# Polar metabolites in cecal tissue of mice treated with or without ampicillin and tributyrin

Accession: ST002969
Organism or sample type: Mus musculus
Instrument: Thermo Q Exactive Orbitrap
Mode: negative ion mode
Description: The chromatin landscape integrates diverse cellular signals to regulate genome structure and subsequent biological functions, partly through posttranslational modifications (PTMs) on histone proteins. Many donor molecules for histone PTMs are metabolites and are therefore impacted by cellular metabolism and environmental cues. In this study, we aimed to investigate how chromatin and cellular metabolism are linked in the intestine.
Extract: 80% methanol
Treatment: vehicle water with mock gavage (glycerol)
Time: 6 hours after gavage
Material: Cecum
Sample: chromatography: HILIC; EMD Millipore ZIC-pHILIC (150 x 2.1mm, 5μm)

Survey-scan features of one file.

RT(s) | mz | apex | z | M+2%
113 | 763.566 | 2.9e5 | 1 | -
113 | 705.486 | 2.9e5 | 1 | -
113 | 755.559 | 2.8e5 | - | -
113 | 731.501 | 2.1e5 | 1 | -
113 | 804.555 | 2.0e5 | - | -
113 | 690.183 | 1.9e5 | 1 | -
113 | 759.532 | 1.6e5 | 1 | -
113 | 659.503 | 1.6e5 | - | -
113 | 783.591 | 1.4e5 | - | -
113 | 741.544 | 1.1e5 | - | -
113 | 741.580 | 1.1e5 | - | -
113 | 808.552 | 9.5e4 | - | -
113 | 781.571 | 9.5e4 | - | -
113 | 662.151 | 8.8e4 | - | -
113 | 830.340 | 8.7e4 | - | -
113 | 830.571 | 8.6e4 | 1 | -
113 | 793.559 | 6.3e4 | - | -
113 | 479.356 | 5.2e4 | - | -
115 | 112.986 | 1.9e5 | - | -
115 | 60.978 | 1.4e5 | - | -
115 | 68.996 | 4.7e4 | - | -
115 | 129.092 | 3.6e4 | - | -
115 | 839.487 | 4.0e5 | 1 | -
115 | 746.245 | 3.3e5 | 1 | -
115 | 815.487 | 3.2e5 | 1 | -
115 | 791.487 | 3.1e5 | - | -
115 | 774.508 | 2.9e5 | - | -
115 | 647.466 | 2.9e5 | 1 | -
115 | 765.580 | 2.4e5 | 1 | -
115 | 770.537 | 2.2e5 | - | -
115 | 802.537 | 2.2e5 | 1 | -
115 | 695.468 | 1.8e5 | 1 | -
115 | 645.451 | 1.4e5 | - | -
115 | 800.523 | 1.4e5 | 1 | -
115 | 657.487 | 1.2e5 | 1 | -
115 | 661.482 | 1.2e5 | - | -
115 | 491.320 | 1.1e5 | - | -
115 | 738.517 | 1.0e5 | 1 | -
115 | 789.626 | 1.0e5 | - | -
115 | 659.466 | 9.6e4 | - | -
115 | 744.522 | 9.2e4 | - | -
115 | 637.306 | 8.8e4 | - | -
115 | 790.503 | 8.1e4 | - | -
115 | 768.556 | 6.7e4 | - | -
115 | 816.554 | 6.3e4 | - | -
115 | 757.573 | 6.1e4 | - | -
115 | 670.301 | 6.0e4 | - | -
115 | 828.555 | 5.6e4 | - | -
115 | 766.539 | 5.1e4 | - | -
116 | 69.009 | 1.1e5 | - | -
116 | 66.010 | 1.1e5 | - | -
116 | 144.992 | 4.6e4 | - | -
116 | 94.995 | 3.5e4 | - | -
117 | 794.537 | 3.9e5 | - | -
117 | 477.305 | 3.3e5 | - | -
117 | 711.498 | 1.8e5 | - | -
117 | 493.336 | 1.8e5 | - | -
117 | 715.492 | 1.5e5 | - | -
117 | 792.520 | 1.4e5 | - | -
117 | 527.305 | 1.1e5 | - | -
117 | 766.504 | 1.1e5 | - | -
117 | 763.609 | 1.1e5 | - | -
117 | 768.520 | 1.0e5 | - | -
117 | 681.488 | 9.3e4 | - | -
117 | 864.612 | 9.3e4 | - | -
117 | 498.931 | 9.1e4 | - | -
117 | 772.552 | 8.8e4 | - | -
117 | 761.593 | 8.0e4 | - | -
117 | 742.508 | 7.9e4 | - | -
117 | 788.556 | 7.6e4 | - | -
117 | 808.587 | 7.2e4 | - | -
117 | 535.400 | 5.8e4 | - | -
118 | 68.014 | 2.6e5 | - | -
118 | 72.988 | 1.8e5 | - | -
118 | 381.338 | 1.0e5 | - | -
118 | 355.322 | 7.9e4 | - | -
118 | 96.970 | 3.6e4 | - | -
119 | 580.215 | 2.4e5 | - | -
119 | 720.372 | 2.0e5 | - | -
119 | 575.469 | 1.9e5 | - | -
119 | 721.578 | 1.8e5 | 1 | -
119 | 509.331 | 1.8e5 | - | -
119 | 708.301 | 1.5e5 | - | -
119 | 493.499 | 1.4e5 | - | -
119 | 680.269 | 1.2e5 | - | -
119 | 669.297 | 1.2e5 | - | -
119 | 573.454 | 1.2e5 | - | -
119 | 652.237 | 9.3e4 | - | -
119 | 787.610 | 8.4e4 | - | -
119 | 574.454 | 7.3e4 | - | -
119 | 862.597 | 6.9e4 | - | -
119 | 493.299 | 4.6e4 | - | -
120 | 65.014 | 3.1e5 | - | -
120 | 250.145 | 2.1e5 | - | -
120 | 313.079 | 1.8e5 | - | -
120 | 91.022 | 1.7e5 | - | -
120 | 315.137 | 1.3e5 | - | -
120 | 383.353 | 7.6e4 | - | -
120 | 367.231 | 6.5e4 | - | -
120 | 425.364 | 5.5e4 | - | -
